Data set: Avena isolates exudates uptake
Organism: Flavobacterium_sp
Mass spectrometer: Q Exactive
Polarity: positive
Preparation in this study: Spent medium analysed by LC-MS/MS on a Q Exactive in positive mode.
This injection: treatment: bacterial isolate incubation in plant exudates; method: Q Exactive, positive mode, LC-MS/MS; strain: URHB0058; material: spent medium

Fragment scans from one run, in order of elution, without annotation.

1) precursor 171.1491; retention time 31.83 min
72.045 (53), 83.086 (4), 89.072 (100), 171.150 (93)

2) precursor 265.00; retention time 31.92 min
51.989 (3), 127.054 (5), 223.978 (23), 226.919 (4), 241.988 (100), 256.003 (23), 265.004 (78)

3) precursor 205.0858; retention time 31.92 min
51.058 (3), 57.071 (10), 116.053 (11), 149.024 (100)

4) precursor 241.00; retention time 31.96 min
61.918 (19), 213.993 (100), 232.003 (32)

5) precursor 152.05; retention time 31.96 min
53.212 (2), 54.444 (2), 58.066 (29), 59.074 (33), 64.559 (2), 70.239 (2), 76.644 (2), 86.461 (2), 106.399 (2), 120.164 (2), 152.048 (100)

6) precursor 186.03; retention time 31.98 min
51.045 (4), 56.076 (5), 79.033 (6), 83.086 (12), 88.022 (66), 163.019 (100), 181.029 (68)

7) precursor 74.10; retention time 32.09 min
58.646 (2), 60.818 (2), 74.097 (100)

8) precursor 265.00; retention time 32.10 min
69.996 (5), 85.914 (4), 91.920 (4), 101.968 (4), 223.977 (33), 241.988 (100), 256.004 (28), 265.004 (79)

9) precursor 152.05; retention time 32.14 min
58.066 (23), 59.074 (30), 86.010 (2), 152.048 (100)

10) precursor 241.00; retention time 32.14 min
83.868 (22), 88.094 (24), 104.931 (25), 114.905 (23), 176.082 (25), 180.795 (28), 186.162 (24), 192.008 (26), 213.994 (100), 223.978 (37), 239.180 (27)

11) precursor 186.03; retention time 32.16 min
83.086 (11), 88.022 (82), 128.954 (6), 163.019 (100), 169.996 (6), 181.029 (70)

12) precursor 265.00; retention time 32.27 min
56.899 (5), 70.009 (5), 107.934 (6), 223.977 (47), 241.988 (100), 255.204 (5), 256.004 (29)

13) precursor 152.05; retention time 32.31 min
58.066 (28), 59.074 (30), 70.001 (2), 75.043 (2), 152.048 (100)

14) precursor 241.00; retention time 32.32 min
158.929 (6), 213.993 (15), 223.978 (9), 232.005 (11), 241.004 (100)

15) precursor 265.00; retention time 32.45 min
94.976 (5), 160.165 (5), 162.990 (6), 223.977 (29), 241.988 (100), 256.004 (22), 265.004 (67)

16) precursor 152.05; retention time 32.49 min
58.066 (30), 59.074 (38), 61.980 (2), 152.048 (100)

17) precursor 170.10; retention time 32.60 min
72.045 (69), 83.086 (7), 89.072 (100), 114.156 (6), 170.097 (85)

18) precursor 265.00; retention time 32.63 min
66.928 (4), 85.967 (5), 223.977 (22), 241.988 (100), 256.004 (13), 265.004 (76)

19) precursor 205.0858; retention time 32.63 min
57.071 (22), 116.053 (11), 118.562 (5), 127.462 (5), 148.732 (5), 149.024 (100), 159.501 (5), 160.516 (5)

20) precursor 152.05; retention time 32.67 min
58.066 (28), 59.074 (33), 93.071 (2), 109.102 (2), 152.048 (100)

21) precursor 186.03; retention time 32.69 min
82.942 (6), 83.086 (8), 88.022 (84), 163.019 (100), 181.029 (84)

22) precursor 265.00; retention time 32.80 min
66.043 (6), 85.878 (7), 169.198 (8), 203.942 (7), 223.977 (34), 241.988 (100), 256.004 (35), 260.111 (8)

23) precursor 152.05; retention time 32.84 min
54.003 (2), 57.035 (2), 58.066 (30), 59.074 (37), 152.048 (100)

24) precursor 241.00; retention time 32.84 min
85.875 (40), 136.852 (40), 163.028 (39), 168.962 (42), 213.993 (100), 223.979 (54), 232.004 (99)

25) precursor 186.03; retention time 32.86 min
86.991 (6), 88.022 (90), 131.919 (6), 163.018 (100), 181.029 (97)

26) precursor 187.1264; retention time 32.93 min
83.086 (21), 88.022 (100), 163.019 (14), 181.029 (7), 187.127 (46)

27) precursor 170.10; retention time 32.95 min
72.045 (52), 89.072 (95), 92.050 (7), 114.962 (6), 170.097 (100)

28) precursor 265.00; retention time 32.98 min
68.083 (7), 108.950 (7), 214.977 (7), 223.977 (31), 241.988 (100), 256.002 (12), 265.003 (73)

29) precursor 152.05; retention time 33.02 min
54.942 (2), 58.066 (29), 59.074 (34), 69.095 (2), 152.048 (100)

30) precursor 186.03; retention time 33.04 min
50.996 (5), 66.023 (5), 83.086 (7), 88.022 (99), 145.008 (9), 163.019 (100), 181.029 (72)
